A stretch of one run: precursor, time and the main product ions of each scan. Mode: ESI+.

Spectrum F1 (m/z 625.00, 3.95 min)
```
[325.1076 4]
[351.0873 3]
[408.1447 14]
[409.1478 3]
[478.2340 3]
[479.2215 4]
[496.2445 100]
[497.2480 28]
[498.2509 4]
```

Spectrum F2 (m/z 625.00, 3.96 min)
```
[325.1072 4]
[351.0878 3]
[408.1446 14]
[409.1484 3]
[436.2237 3]
[478.2339 3]
[479.2223 4]
[496.2440 100]
[497.2474 28]
[498.2516 4]
[507.3156 4]
[619.4156 2]
```

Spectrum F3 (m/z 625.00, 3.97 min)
```
[175.1183 2]
[207.0658 3]
[325.1072 7]
[351.0879 5]
[408.1444 20]
[409.1482 5]
[425.1708 2]
[436.2235 8]
[478.2329 5]
[479.2208 8]
[496.2447 100]
[496.4698 4]
[497.2479 32]
[498.2520 6]
[507.3154 12]
[508.3175 3]
[521.2582 3]
[619.4152 5]
```

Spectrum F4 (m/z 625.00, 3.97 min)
```
[175.1192 3]
[207.0663 3]
[325.1081 7]
[351.0885 5]
[383.1144 2]
[408.1452 18]
[409.1490 5]
[436.2242 9]
[437.2270 3]
[478.2352 5]
[479.2217 8]
[496.2455 100]
[496.4706 4]
[497.2485 31]
[498.2524 6]
[507.3160 14]
[508.3185 4]
[619.4166 5]
```

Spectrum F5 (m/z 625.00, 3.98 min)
```
[207.0666 4]
[265.0865 3]
[325.1079 7]
[351.0880 5]
[383.1143 3]
[408.1447 18]
[409.1483 4]
[436.2239 13]
[437.2270 4]
[478.2341 5]
[479.2211 8]
[496.2453 100]
[496.4704 4]
[497.2482 32]
[498.2531 6]
[507.3161 13]
[508.3175 3]
[619.4155 4]
```

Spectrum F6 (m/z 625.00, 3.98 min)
```
[91.0545 4]
[207.0661 4]
[265.0866 6]
[325.1078 6]
[348.1237 4]
[351.0876 5]
[408.1449 15]
[409.1485 4]
[436.2235 26]
[437.2269 7]
[478.2336 5]
[479.2209 8]
[481.2609 5]
[496.2449 100]
[497.2480 30]
[498.2529 7]
[507.3154 12]
[560.2701 5]
```

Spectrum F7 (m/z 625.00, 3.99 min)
```
[91.0546 5]
[207.0658 7]
[265.0865 10]
[325.1073 6]
[348.1240 7]
[351.0882 5]
[408.1450 13]
[436.2234 48]
[437.2264 13]
[478.2338 5]
[479.2207 9]
[481.2611 15]
[496.2444 100]
[497.2476 29]
[498.2538 8]
[507.3152 15]
[560.2706 8]
[619.4147 5]
```

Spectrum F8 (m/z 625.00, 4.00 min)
```
[207.0664 10]
[265.0867 13]
[325.1083 7]
[333.1882 7]
[348.1243 9]
[408.1448 11]
[436.2238 61]
[437.2273 17]
[479.2208 11]
[481.2627 37]
[482.2657 8]
[496.2449 100]
[497.2472 30]
[498.2549 9]
[507.3162 29]
[508.3187 7]
[560.2715 9]
[619.4158 11]
```

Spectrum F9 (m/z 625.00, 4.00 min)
```
[120.0814 9]
[207.0664 13]
[265.0874 11]
[333.1887 9]
[347.1677 10]
[383.1136 9]
[408.1456 9]
[436.2239 53]
[437.2271 14]
[479.2196 14]
[481.2627 69]
[482.2668 15]
[496.2450 100]
[497.2469 32]
[507.3163 61]
[508.3192 16]
[560.2718 9]
[619.4156 21]
```

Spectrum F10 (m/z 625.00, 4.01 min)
```
[120.0813 11]
[175.1190 10]
[207.0663 13]
[325.1090 8]
[347.1677 15]
[383.1130 10]
[436.2237 29]
[478.2335 8]
[479.2194 15]
[481.2623 100]
[482.2655 20]
[495.2422 8]
[496.2447 95]
[497.2462 33]
[507.3157 89]
[508.3192 22]
[619.4155 32]
[620.4191 10]
```

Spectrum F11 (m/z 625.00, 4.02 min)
```
[120.0812 9]
[175.1191 8]
[207.0664 13]
[347.1683 17]
[383.1141 9]
[389.1832 8]
[436.2230 11]
[478.2340 7]
[479.2181 14]
[481.2625 100]
[482.2658 20]
[495.2431 7]
[496.2450 87]
[497.2459 31]
[507.3157 68]
[508.3182 18]
[619.4154 29]
[620.4180 9]
```

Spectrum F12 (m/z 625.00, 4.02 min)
```
[120.0812 8]
[175.1183 6]
[207.0664 9]
[325.1076 7]
[347.1681 14]
[383.1129 7]
[478.2348 8]
[479.2196 17]
[481.2623 80]
[482.2657 17]
[496.2445 100]
[497.2468 33]
[498.2502 7]
[507.3158 43]
[508.3189 10]
[560.2703 8]
[619.4161 24]
[620.4186 8]
```

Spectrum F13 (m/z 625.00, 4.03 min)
```
[120.0810 6]
[207.0661 6]
[325.1082 8]
[347.1681 12]
[383.1137 5]
[408.1459 6]
[478.2341 9]
[479.2200 18]
[480.2233 5]
[481.2621 49]
[482.2652 10]
[496.2445 100]
[497.2467 32]
[498.2502 5]
[507.3154 24]
[508.3184 6]
[560.2714 5]
[619.4155 15]
```

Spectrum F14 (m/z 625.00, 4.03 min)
```
[120.0811 6]
[207.0663 6]
[325.1076 8]
[347.1680 12]
[351.0878 5]
[383.1135 5]
[408.1461 5]
[478.2346 9]
[479.2200 17]
[480.2220 5]
[481.2624 51]
[482.2655 10]
[496.2447 100]
[497.2469 33]
[498.2500 6]
[507.3157 20]
[508.3179 5]
[619.4154 14]
```

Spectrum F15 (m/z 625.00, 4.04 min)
```
[120.0811 6]
[194.0968 6]
[207.0659 7]
[325.1079 8]
[336.2256 5]
[347.1683 10]
[351.0873 5]
[383.1130 6]
[478.2336 8]
[479.2204 16]
[481.2620 100]
[482.2653 21]
[496.2444 99]
[497.2455 34]
[498.2487 7]
[507.3153 21]
[619.4153 19]
[620.4177 6]
```

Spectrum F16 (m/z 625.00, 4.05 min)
```
[120.0809 5]
[133.0868 4]
[207.0662 5]
[336.2260 4]
[347.1677 4]
[383.1126 4]
[478.2338 3]
[479.2195 6]
[481.2621 100]
[482.2654 20]
[483.2677 4]
[495.2416 4]
[496.2442 39]
[497.2433 17]
[507.3151 14]
[508.3182 4]
[619.4153 12]
[620.4189 4]
```

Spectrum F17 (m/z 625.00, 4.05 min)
```
[91.0548 4]
[103.0546 5]
[120.0811 5]
[122.0966 4]
[133.0869 5]
[207.0659 5]
[336.2251 5]
[383.1126 4]
[479.2195 4]
[481.2619 100]
[482.2654 21]
[483.2673 4]
[495.2413 7]
[496.2442 26]
[497.2420 14]
[507.3148 19]
[508.3184 5]
[619.4149 12]
```

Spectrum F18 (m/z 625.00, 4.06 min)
```
[91.0547 8]
[103.0543 10]
[118.0651 7]
[120.0812 9]
[122.0969 10]
[160.0760 7]
[207.0659 11]
[270.1493 7]
[336.2261 8]
[383.1129 8]
[481.2621 100]
[482.2655 20]
[495.2417 10]
[496.2442 23]
[497.2427 13]
[507.3152 40]
[508.3182 10]
[619.4143 18]
```

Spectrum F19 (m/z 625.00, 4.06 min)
```
[91.0545 21]
[103.0540 23]
[117.0590 16]
[118.0652 17]
[120.0811 18]
[122.0967 25]
[160.0760 16]
[207.0661 27]
[268.0824 18]
[270.1494 16]
[336.2257 22]
[383.1122 16]
[481.2622 96]
[482.2657 20]
[496.2444 35]
[507.3151 100]
[508.3176 26]
[619.4137 44]
```

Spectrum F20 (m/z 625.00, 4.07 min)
```
[91.0547 30]
[103.0545 22]
[117.0584 22]
[118.0658 23]
[120.0810 24]
[122.0970 20]
[175.1186 20]
[207.0658 40]
[268.0819 26]
[336.2257 40]
[383.1127 21]
[427.1939 24]
[429.2341 28]
[481.2620 43]
[496.2441 38]
[507.3152 100]
[508.3183 25]
[619.4141 60]
```

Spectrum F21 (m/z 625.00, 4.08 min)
```
[91.0543 47]
[114.0926 31]
[117.0589 33]
[118.0651 34]
[120.0810 41]
[130.0651 28]
[160.0755 25]
[175.1190 29]
[207.0661 52]
[235.1086 27]
[268.0822 30]
[336.2260 100]
[383.1129 26]
[427.1949 41]
[429.2342 48]
[496.2451 55]
[507.3155 76]
[619.4136 78]
```

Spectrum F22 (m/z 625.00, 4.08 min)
```
[91.0546 38]
[114.0925 21]
[117.0587 26]
[118.0654 31]
[120.0812 36]
[130.0648 25]
[175.1196 22]
[207.0661 35]
[235.1080 25]
[336.2260 100]
[383.1136 20]
[427.1942 35]
[429.2346 44]
[496.2448 43]
[507.3146 20]
[562.2859 21]
[565.2839 21]
[619.4118 50]
```

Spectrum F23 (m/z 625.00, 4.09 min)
```
[91.0546 55]
[114.0923 25]
[117.0582 35]
[118.0653 41]
[120.0811 48]
[130.0645 31]
[146.0605 23]
[175.1193 27]
[207.0663 38]
[235.1080 34]
[336.2261 100]
[427.1945 53]
[429.2347 57]
[496.2446 61]
[553.2136 22]
[562.2857 30]
[565.2834 32]
[619.4124 52]
```

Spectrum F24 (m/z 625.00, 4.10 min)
```
[91.0545 95]
[117.0587 68]
[118.0653 76]
[120.0811 58]
[128.0507 35]
[130.0650 40]
[146.0603 39]
[175.1186 38]
[207.0663 58]
[235.1087 38]
[336.2261 86]
[383.1125 40]
[427.1945 90]
[429.2345 59]
[496.2448 100]
[526.1333 35]
[565.2840 52]
[619.4136 61]
```

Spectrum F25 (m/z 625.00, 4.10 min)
```
[91.0545 96]
[117.0581 69]
[118.0654 83]
[120.0811 47]
[127.0731 36]
[128.0512 40]
[130.0636 48]
[146.0605 42]
[175.1188 38]
[207.0665 54]
[336.2266 35]
[383.1136 40]
[427.1936 86]
[496.2441 100]
[526.1327 46]
[565.2835 56]
[583.2040 44]
[619.4142 70]
```

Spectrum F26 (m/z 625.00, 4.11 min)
```
[91.0547 64]
[117.0585 46]
[118.0654 54]
[120.0809 35]
[128.0510 30]
[130.0643 46]
[146.0602 38]
[175.1185 33]
[207.0661 43]
[229.1192 31]
[383.1133 35]
[427.1945 79]
[496.2447 93]
[526.1333 36]
[565.2833 47]
[583.2045 72]
[619.4150 100]
[620.4178 33]
```

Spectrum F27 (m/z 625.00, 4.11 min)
```
[91.0542 33]
[117.0586 25]
[118.0654 26]
[120.0809 26]
[130.0644 33]
[146.0609 26]
[175.1185 27]
[207.0666 32]
[229.1176 26]
[383.1124 28]
[427.1944 92]
[475.3254 25]
[496.2450 79]
[510.2249 23]
[565.2840 41]
[583.2040 59]
[619.4150 100]
[620.4189 35]
```

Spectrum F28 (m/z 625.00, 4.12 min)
```
[91.0546 21]
[120.0813 22]
[130.0656 26]
[160.0758 20]
[175.1190 25]
[207.0663 34]
[229.1185 27]
[383.1129 27]
[427.1938 100]
[428.1972 21]
[475.3253 25]
[496.2440 73]
[497.2463 21]
[510.2233 21]
[565.2829 47]
[583.2040 34]
[619.4146 76]
[620.4175 25]
```

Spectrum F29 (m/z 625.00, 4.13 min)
```
[120.0813 27]
[130.0623 31]
[146.0604 25]
[175.1186 31]
[191.0210 25]
[207.0665 40]
[211.0518 22]
[229.1187 35]
[383.1139 29]
[427.1945 100]
[475.3258 36]
[496.2454 86]
[497.2482 24]
[510.2252 32]
[526.1321 24]
[565.2836 76]
[566.2882 23]
[619.4149 55]
```

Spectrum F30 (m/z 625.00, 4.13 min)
```
[120.0815 27]
[128.0522 25]
[146.0598 24]
[175.1184 35]
[191.0204 31]
[207.0660 44]
[211.0515 26]
[229.1186 35]
[383.1127 30]
[427.1946 62]
[447.1426 34]
[475.3250 49]
[496.2448 100]
[497.2475 29]
[510.2241 28]
[526.1329 34]
[565.2830 89]
[619.4134 25]
```

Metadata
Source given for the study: cover crops
Study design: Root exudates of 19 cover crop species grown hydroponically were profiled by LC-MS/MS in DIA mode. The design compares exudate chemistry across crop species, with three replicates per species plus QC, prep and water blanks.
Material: root exudate
Method: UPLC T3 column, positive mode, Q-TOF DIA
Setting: hydroponic
Title: CoverCrop RootExudates LCMS/MS DIA
Accession: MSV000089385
